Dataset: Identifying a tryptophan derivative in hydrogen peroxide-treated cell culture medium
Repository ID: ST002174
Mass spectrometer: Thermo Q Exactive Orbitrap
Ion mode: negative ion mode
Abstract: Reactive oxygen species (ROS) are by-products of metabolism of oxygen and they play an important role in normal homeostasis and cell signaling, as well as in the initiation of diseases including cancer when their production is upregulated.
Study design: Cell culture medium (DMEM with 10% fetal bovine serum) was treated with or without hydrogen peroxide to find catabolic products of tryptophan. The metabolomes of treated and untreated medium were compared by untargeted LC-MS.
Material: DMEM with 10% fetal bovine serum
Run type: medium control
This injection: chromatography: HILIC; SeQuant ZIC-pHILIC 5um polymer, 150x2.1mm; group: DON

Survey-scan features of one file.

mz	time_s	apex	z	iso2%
116.9585	1453	7.1e4	-	-
118.0080	1457	6.4e4	-	-
160.9485	1457	2.9e4	-	-
91.0369	1457	2.7e4	-	-
94.9966	1458	4.5e4	-	-
194.9517	1459	6.1e4	-	-
98.9657	1459	4.7e4	-	-
94.9630	1459	4.6e4	-	-
132.8668	1459	3.7e4	-	-
91.0054	1459	3.0e4	-	-
200.9566	1461	1.7e5	-	-
100.0005	1461	7.1e4	-	-
114.9007	1461	1.6e4	-	-
101.9797	1463	7.6e4	-	-
160.9639	1463	6.8e4	-	-
178.9746	1463	4.7e4	-	-
142.0499	1463	2.1e4	-	-
134.9845	1464	9.3e4	-	-
196.9349	1464	6.6e4	-	-
158.9432	1464	4.1e4	-	-
178.9332	1464	3.4e4	-	-
234.9445	1464	2.6e4	-	-
68.6564	1464	1.7e4	-	-
180.9572	1466	1.5e5	-	-
246.9296	1466	9.7e4	-	-
310.8775	1466	5.5e4	-	-
226.9362	1466	4.5e4	-	-
91.0389	1468	1.4e5	-	-
74.9897	1468	9.5e4	-	-
92.0243	1468	9.0e4	-	-
171.0659	1468	5.0e4	-	-
220.1783	1468	3.3e4	-	-
398.8730	1468	3.0e4	-	-
266.9291	1470	1.4e5	-	-
434.8436	1470	6.6e4	-	-
418.8657	1470	5.6e4	-	-
286.9224	1470	4.3e4	-	-
72.2251	1470	4.0e4	-	-
450.8421	1472	1.1e5	-	-
332.9011	1472	1.0e5	-	-
